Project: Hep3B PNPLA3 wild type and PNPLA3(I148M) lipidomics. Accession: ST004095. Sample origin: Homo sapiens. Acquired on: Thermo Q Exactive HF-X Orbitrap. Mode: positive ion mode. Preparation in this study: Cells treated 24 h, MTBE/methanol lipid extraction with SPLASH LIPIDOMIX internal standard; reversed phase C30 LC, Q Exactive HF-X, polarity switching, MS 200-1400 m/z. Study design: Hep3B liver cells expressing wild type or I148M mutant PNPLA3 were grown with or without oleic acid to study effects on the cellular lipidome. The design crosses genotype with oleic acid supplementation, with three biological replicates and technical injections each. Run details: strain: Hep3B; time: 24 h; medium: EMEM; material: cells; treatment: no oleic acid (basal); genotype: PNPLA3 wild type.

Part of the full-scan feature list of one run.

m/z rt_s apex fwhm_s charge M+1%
778.6918 1124 7.8e6 9 1 56
752.6762 1124 7.7e6 8 1 50
871.6786 1124 2.5e6 5 - -
726.6602 1124 2.3e6 6 1 63
295.2267 1124 1.3e6 9 1 23
941.8035 1124 1.0e6 15 - -
828.7094 1124 1.0e6 7 - -
277.2160 1124 1.0e6 8 - -
685.5547 1124 8.1e5 7 1 58
887.6516 1124 7.2e5 5 1 82
731.6173 1124 6.5e5 5 1 49
892.7389 1125 6.9e6 12 1 77
845.6628 1125 2.5e6 5 - -
967.8199 1125 1.8e6 21 1 67
897.6945 1125 1.1e6 13 - -
861.6364 1125 8.6e5 4 1 61
896.7406 1125 6.6e5 4 - -
922.7231 1126 6.9e5 18 - -
940.7964 1126 6.2e5 8 - -
1493.0216 1127 3.6e6 19 1 93
573.4875 1127 1.4e6 14 1 50
1425.9793 1128 7.0e6 10 1 86
776.7489 1128 1.2e6 8 1 62
942.8077 1128 6.6e5 15 - -
1447.9570 1129 3.0e6 9 1 89
764.7467 1129 9.6e5 4 1 46
802.7645 1129 7.6e5 7 1 60
1519.0350 1129 6.7e5 17 1 73
894.8106 1130 1.9e6 6 1 62
790.7615 1130 1.4e6 5 1 41
921.8252 1130 7.4e5 6 1 48
750.7335 1130 7.0e5 5 - -
892.7950 1131 1.6e6 6 1 60
1424.3914 1131 1.5e6 5 1 121
868.7945 1132 1.6e6 6 1 57
866.7799 1132 1.5e6 6 1 69
968.7700 1132 1.3e6 5 - -
854.7247 1132 1.1e6 11 1 69
840.7650 1132 7.4e5 5 - -
602.5223 1132 6.4e5 15 - -
942.7552 1133 4.3e6 5 1 66
1404.9908 1133 2.7e6 11 1 83
969.7714 1133 1.3e6 5 1 55
947.7105 1133 6.9e5 4 1 58
1451.9954 1133 3.6e6 10 1 94
599.5036 1133 1.1e6 12 1 41
1475.9878 1133 1.0e6 11 1 51
804.7110 1134 3.8e6 27 1 69
809.6630 1134 8.5e5 14 - -
1473.9725 1136 1.6e6 10 1 95
680.6911 1136 6.1e5 6 - -
784.6502 1137 7.2e5 9 - -
1431.0061 1138 5.8e6 11 1 93
863.6513 1138 8.3e5 6 1 63
234.0972 1138 8.2e5 135 - -
821.6630 1139 3.3e6 5 1 57
847.6761 1139 2.9e6 5 1 58
896.7112 1139 1.1e6 5 1 59
837.6380 1139 1.0e6 6 1 58
1413.9802 1139 8.6e5 13 - -
899.7660 1139 6.9e5 7 1 64
898.7588 1139 6.4e5 6 - -
873.6962 1140 1.9e6 5 1 55
868.7934 1140 1.3e6 5 1 59
871.7431 1140 1.3e6 9 - -
867.7814 1140 7.6e5 5 - -
907.7260 1140 8.1e5 9 1 63
1495.0369 1142 4.6e6 10 1 92
800.6843 1142 7.7e5 27 - -
1457.0211 1142 4.8e6 9 1 89
759.6725 1142 1.6e6 15 - -
848.7331 1143 6.6e6 9 1 69
813.6369 1143 6.2e6 9 1 52
575.5032 1143 5.6e6 9 1 41
658.5100 1143 1.6e6 316 - -
1572.3354 1143 1.6e6 8 1 103
367.3356 1143 1.5e6 6 - -
297.2422 1143 1.1e6 8 - -
1366.9752 1143 1.0e6 8 1 50
786.2248 1143 1.0e6 8 - -
1563.2977 1143 9.5e5 5 1 100
204.0978 1143 8.4e5 33 - -
878.8169 1143 8.4e5 8 - -
799.2704 1143 8.1e5 7 - -
1478.0121 1143 7.1e5 7 1 103
822.7165 1144 7.3e6 8 1 59
787.6219 1144 7.2e6 7 1 60
1515.3500 1144 4.8e6 5 1 105
1541.3655 1144 4.3e6 6 1 127
1392.9903 1144 4.2e6 12 1 86
1546.3183 1144 2.6e6 6 1 112
1520.3052 1144 2.5e6 6 1 113
1567.3809 1144 2.4e6 7 1 145
906.7542 1144 1.6e6 9 - -
1423.9576 1144 1.6e6 12 1 73
1494.2882 1144 1.5e6 6 1 88
682.6139 1144 1.4e6 5 - -
1403.9852 1144 1.4e6 11 - -
370.3548 1144 1.4e6 9 - -
762.6068 1144 1.4e6 5 - -
760.5240 1144 1.1e6 7 - -
1593.3966 1144 9.1e5 16 1 143
772.9340 1144 8.9e5 7 - -
1375.9648 1144 8.5e5 8 - -
847.6961 1144 8.1e5 7 - -
205.0746 1144 6.4e5 20 - -
667.6621 1144 6.3e5 35 - -
745.6264 1145 6.8e6 6 1 35
467.4093 1145 5.8e6 7 1 32
808.7393 1145 2.3e6 9 1 63
796.7010 1145 2.2e6 5 1 57
1489.3342 1145 2.1e6 5 1 143
994.7838 1145 2.1e6 5 1 68
761.6064 1145 1.6e6 6 - -
854.7222 1145 1.6e6 5 1 47
339.2891 1145 9.1e5 5 - -
709.6235 1145 8.4e5 4 - -
672.5256 1145 8.0e5 278 - -
904.8304 1145 7.8e5 21 1 72
1599.3563 1145 7.0e5 15 - -
968.7697 1146 6.2e6 4 1 63
523.4725 1146 5.8e6 5 1 34
520.5086 1146 5.7e6 5 1 42
918.7538 1146 4.6e6 5 1 64
1498.4077 1146 1.6e6 4 1 128
802.7649 1146 1.5e6 10 1 68
776.7488 1146 1.4e6 5 - -
724.6816 1146 1.1e6 6 - -
279.2316 1146 6.3e5 8 - -
750.6960 1147 1.5e6 6 1 63
1376.9678 1147 7.3e5 11 - -
804.7788 1148 5.0e6 6 1 59
1401.9798 1148 3.6e6 11 1 82
778.7635 1148 3.5e6 5 1 44
944.7691 1148 2.7e6 10 1 77
875.7521 1148 1.3e6 14 1 52
719.6490 1148 1.3e6 48 - -
764.7485 1148 8.8e5 4 - -
830.7252 1149 2.9e6 16 1 55
839.6525 1149 2.3e6 27 1 67
688.6292 1149 7.4e5 15 - -
546.5242 1149 6.5e5 4 - -
823.6783 1150 7.8e6 27 1 60
518.4932 1150 2.4e6 4 1 33
519.4405 1150 2.3e6 15 1 36
874.7495 1150 2.1e6 14 - -
899.7086 1150 1.8e6 6 - -
1483.0356 1150 8.4e5 12 1 98
1427.9941 1151 7.3e6 10 1 87
896.7572 1151 6.7e6 6 - -
873.6929 1151 4.0e6 5 1 59
1449.9721 1151 2.9e6 11 1 105
573.4874 1151 1.6e6 18 - -
889.6687 1151 1.3e6 5 1 64
865.6635 1151 7.1e5 4 1 63
936.8225 1152 3.6e6 5 1 63
847.6775 1152 2.7e6 5 1 60
924.7665 1152 1.1e6 11 - -
898.7567 1152 1.1e6 4 - -
703.6547 1152 8.7e5 26 - -
1000.9011 1152 7.8e5 47 - -
384.3254 1153 8.9e5 43 - -
602.5219 1154 1.2e6 14 - -
540.4470 1155 1.2e6 347 - -
603.5328 1155 1.1e6 5 - -
577.5185 1156 4.6e6 5 1 38
754.6914 1156 4.4e6 6 1 52
237.1118 1156 7.8e5 4 - -
796.7204 1156 7.5e5 9 - -
799.2693 1156 6.1e5 5 - -
936.7431 1156 5.5e6 5 1 60
1454.0099 1156 5.0e6 9 1 86
901.6468 1156 4.0e6 5 1 62
601.5184 1156 3.0e6 13 - -
603.4404 1156 2.4e6 5 - -
1475.9865 1156 2.2e6 10 1 102
535.3778 1156 2.0e6 5 1 39
725.6866 1156 1.9e6 13 - -
724.6810 1156 1.8e6 5 - -
467.3153 1156 1.8e6 6 1 44
671.5027 1156 1.8e6 5 - -
781.6136 1156 1.8e6 5 1 65
713.5495 1156 1.7e6 5 1 55
645.4878 1156 1.6e6 4 - -
1655.3913 1156 1.5e6 5 1 127
399.2522 1156 1.5e6 5 - -
658.5961 1156 1.4e6 65 - -
1743.4028 1156 1.3e6 4 1 150
739.5661 1156 1.3e6 6 - -
659.5054 1156 1.3e6 5 - -
441.2993 1156 1.2e6 5 - -
455.3153 1156 1.2e6 4 - -
509.3625 1156 1.2e6 5 - -
523.3776 1156 1.0e6 5 - -
727.5652 1156 9.6e5 5 - -
1629.3758 1156 8.5e5 5 1 117
1660.3454 1156 8.2e5 4 1 115
591.4405 1156 8.2e5 4 1 59
313.2734 1156 7.5e5 8 - -
807.6280 1156 6.8e5 4 - -
767.5972 1156 6.6e5 4 - -
425.3986 1156 6.5e5 5 - -
1681.4060 1156 6.5e5 4 1 144
251.1274 1156 6.2e5 4 - -
577.4250 1157 1.4e6 4 - -
698.6661 1157 1.2e6 4 - -
704.6297 1157 1.2e6 187 - -
664.6959 1157 1.1e6 4 1 49
338.3415 1157 9.6e5 215 - -
1407.0037 1157 9.0e5 12 1 89
873.1283 1157 7.8e5 4 - -
613.5698 1157 7.6e5 4 - -
970.7855 1158 6.4e6 8 1 78
665.5981 1158 3.7e6 243 - -
551.5033 1158 3.4e6 5 1 38
996.8019 1158 1.7e6 8 1 76
1250.1364 1158 1.6e6 5 1 79
512.3007 1158 7.9e5 69 - -
504.0407 1158 6.8e5 90 - -
918.8098 1158 6.2e5 11 1 80
866.7789 1159 1.3e6 7 1 54
949.7266 1159 1.2e6 4 - -
892.7951 1159 1.2e6 5 1 62
1267.1560 1159 1.1e6 4 1 91
536.4374 1159 7.2e5 4 - -
746.6581 1160 3.2e6 32 - -
1433.0205 1160 3.0e6 12 1 93
1573.4311 1160 1.8e6 5 1 137
1572.4296 1161 1.1e6 5 - -
545.4565 1161 8.5e5 13 - -
1565.4139 1161 6.6e5 4 - -
1222.1049 1161 6.3e5 4 1 79
867.6727 1161 6.1e5 4 - -
862.7478 1162 2.6e6 8 - -
827.6519 1162 2.6e6 9 1 61
900.7648 1162 1.5e6 11 1 72
976.7963 1162 9.6e5 7 - -
811.6783 1163 7.3e6 10 1 63
925.7249 1163 3.4e6 7 1 70
535.4719 1163 3.4e6 6 1 44
1497.0514 1163 3.1e6 11 1 75
561.4872 1163 1.9e6 6 1 38
941.6995 1163 1.7e6 5 - -
522.4597 1163 9.2e5 7 - -
747.6629 1163 8.2e5 22 - -
943.7041 1163 7.3e5 4 - -
574.4907 1163 6.8e5 17 - -
785.6625 1164 7.9e6 7 1 56
856.7388 1164 4.8e6 11 1 69
1459.0367 1164 3.7e6 10 1 108
836.7306 1164 2.8e6 6 1 60
950.7786 1164 2.8e6 6 1 61
801.6369 1164 2.7e6 7 1 62
507.4408 1164 2.1e6 6 1 35
509.4566 1164 1.6e6 5 - -
510.4600 1164 9.9e5 4 - -
688.5204 1164 9.2e5 182 - -
1658.4311 1164 8.9e5 4 1 78
290.2687 1164 8.8e5 49 - -
986.8852 1164 7.0e5 21 - -
679.6348 1164 6.9e5 43 - -
1442.0059 1164 6.8e5 14 - -
915.6840 1164 3.5e6 8 1 65
889.6676 1164 3.1e6 5 1 77
523.4719 1164 2.8e6 7 1 36
924.7668 1164 2.3e6 5 1 46
495.4406 1164 1.9e6 6 - -
563.5031 1164 1.6e6 6 1 39
910.7769 1164 1.3e6 13 1 82
936.7959 1164 9.6e5 9 1 54
888.7645 1164 9.2e5 15 - -
623.5031 1164 7.3e5 5 - -
1633.4260 1164 6.2e5 6 1 92
873.6934 1165 7.8e6 5 1 58
804.7799 1165 1.8e6 6 1 50
759.6432 1165 1.8e6 5 1 67
481.4250 1165 1.4e6 6 1 32
419.3152 1165 1.3e6 34 - -
775.6216 1165 6.8e5 5 - -
778.7648 1166 1.8e6 5 1 51
863.7526 1166 1.5e6 10 - -
533.4562 1166 9.1e5 8 - -
1006.8627 1166 6.9e5 16 - -
854.6718 1166 6.8e5 12 - -
256.2633 1166 6.1e5 62 - -
908.7698 1169 4.2e6 13 1 76
951.7411 1169 1.1e6 9 1 90
853.6677 1169 1.0e6 16 - -
1485.0519 1169 8.5e5 10 1 103
760.6869 1169 6.1e5 7 - -
882.7548 1170 6.8e6 12 1 64
1565.4127 1170 2.1e6 5 1 102
996.8011 1170 1.5e6 5 1 79
942.7019 1170 9.1e5 6 - -
1548.3860 1170 8.7e5 5 1 104
887.7094 1170 7.5e5 7 1 75
977.8031 1170 6.3e5 5 - -
369.3514 1171 3.5e6 11 1 38
682.6140 1171 1.4e6 5 - -
516.5136 1171 1.1e6 4 - -
931.9155 1171 8.2e5 4 1 57
837.6938 1172 3.4e6 15 1 58
1395.0060 1172 3.0e6 10 1 86
863.7094 1172 1.3e6 10 1 72
970.7865 1172 9.7e5 7 1 70
889.7685 1172 8.1e5 14 1 52
1368.9906 1172 7.8e5 7 1 66
882.8098 1172 7.5e5 9 1 64
968.9170 1172 2.1e6 5 1 75
951.8840 1172 1.6e6 6 1 75
1421.0205 1173 7.2e6 12 1 83
972.8003 1173 3.7e6 12 1 76
969.8359 1173 1.9e6 14 1 68
1647.4472 1173 1.9e6 7 1 127
1650.4464 1173 1.4e6 5 - -
1403.9966 1173 1.3e6 10 1 84
1646.4471 1173 1.0e6 5 - -
1652.4418 1173 6.6e5 5 - -
1430.0092 1174 2.0e6 9 1 81
761.5874 1174 1.2e6 28 - -
838.7485 1174 9.2e5 5 1 67
1452.9946 1174 8.1e5 9 - -
383.3306 1174 7.7e5 5 - -
938.8160 1174 6.5e5 4 - -
901.7246 1175 6.6e6 6 1 68
891.6836 1175 3.9e6 6 1 48
917.6990 1175 2.3e6 7 1 64
952.7964 1175 2.1e6 7 1 69
951.8023 1175 1.1e6 9 - -
812.7320 1175 8.4e5 4 - -
1268.1613 1175 8.2e5 4 - -
773.6618 1175 6.8e5 4 - -
849.6941 1176 7.5e6 4 1 58
926.7816 1176 3.9e6 6 1 44
865.6685 1176 2.4e6 4 1 51
927.7396 1176 1.7e6 8 1 62
1456.0233 1176 1.6e6 7 1 91
886.7778 1176 1.4e6 6 - -
912.8017 1176 1.2e6 4 1 66
1250.1366 1176 1.2e6 6 1 115
1478.0049 1176 9.1e5 5 1 72
599.5028 1176 8.6e5 4 - -
597.4877 1176 6.9e5 5 - -
218.2113 1177 7.0e5 4 - -
998.8167 1178 1.6e6 4 - -
841.6679 1179 7.7e6 4 1 53
862.7849 1179 3.4e6 5 - -
1673.4578 1179 2.2e6 4 1 144
903.7837 1179 2.1e6 4 - -
1699.4768 1179 1.8e6 4 1 85
853.7180 1179 1.8e6 4 - -
600.4679 1179 1.4e6 395 - -
1628.3958 1179 6.1e6 4 1 88
1655.4159 1179 3.4e6 4 - -
813.9062 1179 2.8e6 14 - -
827.6564 1179 2.7e6 13 - -
935.7881 1179 1.9e6 4 - -
700.6061 1179 1.8e6 14 - -
205.1862 1179 1.7e6 9 - -
1645.3769 1179 1.5e6 4 - -
644.4944 1179 1.2e6 333 - -
932.8642 1179 1.2e6 4 - -
821.1788 1179 1.0e6 4 - -
1602.3787 1180 6.9e6 7 1 94
851.7533 1180 5.5e6 9 1 42
603.5343 1180 4.8e6 6 1 38
821.8146 1180 3.2e6 5 - -
816.6557 1180 2.7e6 10 - -
526.4312 1180 2.3e6 409 - -
803.7099 1180 1.9e6 4 - -
205.1808 1180 1.8e6 10 - -
814.8985 1180 1.7e6 12 - -
802.3284 1180 1.3e6 7 - -
302.7892 1180 1.3e6 8 - -
438.3784 1180 1.2e6 20 - -
968.8799 1180 1.1e6 6 - -
908.7701 1181 5.9e6 6 1 80
520.5085 1181 4.8e6 5 - -
964.9090 1181 1.5e6 12 - -
1618.3594 1181 1.3e6 5 1 118
205.4318 1181 1.2e6 10 - -
1576.3635 1182 5.6e6 7 1 108
684.6117 1182 2.2e6 148 - -
352.2456 1182 9.8e5 43 - -
882.7551 1183 4.4e6 5 1 49
214.4140 1183 3.4e6 10 - -
701.6542 1183 1.2e6 10 - -
548.4752 1184 6.7e6 12 - -
1550.3515 1184 4.1e6 4 1 90
801.3100 1184 2.6e6 8 - -
788.2163 1184 2.4e6 10 - -
828.6679 1184 1.4e6 12 - -
774.9743 1184 1.3e6 5 - -
815.6524 1185 4.2e6 10 - -
825.7378 1185 2.6e6 5 - -
789.6369 1185 2.0e6 5 - -
1721.4665 1185 1.5e6 5 1 138
1653.4725 1185 1.4e6 6 - -
1472.0397 1185 1.4e6 8 - -
1525.3408 1185 1.3e6 3 - -
